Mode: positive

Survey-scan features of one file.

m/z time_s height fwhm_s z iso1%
291.968 6 4.1e3 2 - -
232.930 6 7.9e3 3 - -
237.077 6 3.6e3 4 - -
255.000 7 5.0e3 3 - -
291.964 7 4.2e3 12 - -
282.910 7 3.2e3 6 - -
274.968 8 5.4e3 4 - -
271.920 8 4.4e3 4 - -
220.169 9 3.8e3 3 - -
177.953 9 4.2e3 6 - -
231.910 10 4.5e3 3 - -
275.990 11 3.9e3 3 - -
220.166 11 3.7e3 4 1 17
218.154 12 1.3e4 2 1 15
275.987 13 3.9e3 10 - -
231.907 13 4.5e3 10 - -
177.953 14 3.7e3 2 - -
255.003 14 5.0e3 8 - -
325.918 14 3.6e3 16 - -
177.949 15 4.0e3 5 - -
307.145 16 2.2e4 2 1 16
303.113 16 1.9e4 2 - -
322.140 16 1.8e4 2 - -
299.114 16 1.0e4 2 - -
98.961 16 8.5e3 2 - -
324.137 16 6.1e3 2 - -
230.889 16 4.9e3 4 - -
100.956 16 3.4e3 2 - -
339.079 16 3.2e3 2 - -
156.991 16 5.1e3 1 - -
263.134 16 3.4e3 2 - -
293.120 16 7.2e3 3 - -
369.685 18 6.6e3 2 2 40
319.160 18 4.5e3 2 2 32
204.046 18 1.3e4 2 - -
274.968 18 9.0e3 6 - -
186.036 18 5.8e3 2 - -
126.998 18 4.8e3 1 - -
215.225 18 4.4e3 2 - -
168.025 18 4.3e3 2 - -
240.968 18 3.7e3 2 - -
151.036 18 2.1e4 2 - -
95.060 18 1.9e4 2 - -
126.102 18 1.9e4 2 - -
82.014 18 1.7e4 2 - -
198.940 18 1.3e4 2 - -
303.035 18 1.3e4 1 - -
302.039 18 1.2e4 1 - -
124.041 18 1.2e4 2 - -
125.037 18 9.5e3 2 - -
100.548 18 9.0e3 2 - -
341.103 18 6.4e3 2 - -
216.953 18 5.5e3 2 - -
323.094 18 5.3e3 2 - -
178.121 18 4.6e3 1 - -
171.044 18 4.5e3 2 - -
177.571 18 4.3e3 2 - -
164.067 18 4.3e3 2 - -
168.566 18 4.3e3 2 - -
152.036 18 3.9e3 2 - -
153.034 18 3.1e3 1 - -
159.560 18 3.1e3 1 - -
342.102 19 1.3e4 1 - -
171.150 19 8.0e3 3 - -
262.140 19 6.7e3 2 - -
372.262 19 3.4e3 2 - -
73.531 19 3.1e3 1 - -
325.162 19 7.7e3 1 - -
218.151 19 7.0e3 3 - -
169.096 19 1.8e4 1 - -
375.142 19 1.5e4 1 - -
321.034 19 1.1e4 1 - -
472.984 19 8.4e3 1 - -
406.001 19 5.6e3 1 - -
298.189 19 3.4e3 2 - -
390.025 19 3.1e3 1 - -
475.078 20 2.2e4 1 - -
304.896 20 1.8e4 1 - -
436.946 20 1.5e4 1 - -
391.114 20 1.4e4 1 - -
679.042 20 1.4e4 1 - -
275.043 20 1.4e4 1 - -
611.052 20 1.3e4 1 - -
200.042 20 1.1e4 2 - -
662.901 20 1.1e4 1 - -
663.065 20 1.0e4 1 - -
595.079 20 9.7e3 1 - -
528.925 20 7.6e3 1 - -
456.846 20 7.4e3 1 - -
178.058 20 6.4e3 2 - -
461.103 20 6.2e3 1 - -
471.134 20 5.9e3 2 - -
472.823 20 5.9e3 1 - -
403.147 20 4.9e3 2 - -
540.814 20 4.3e3 1 - -
433.001 20 3.7e3 1 - -
158.965 20 3.4e3 1 - -
242.926 20 2.2e4 1 - -
462.866 20 2.1e4 1 - -
358.836 20 2.1e4 1 - -
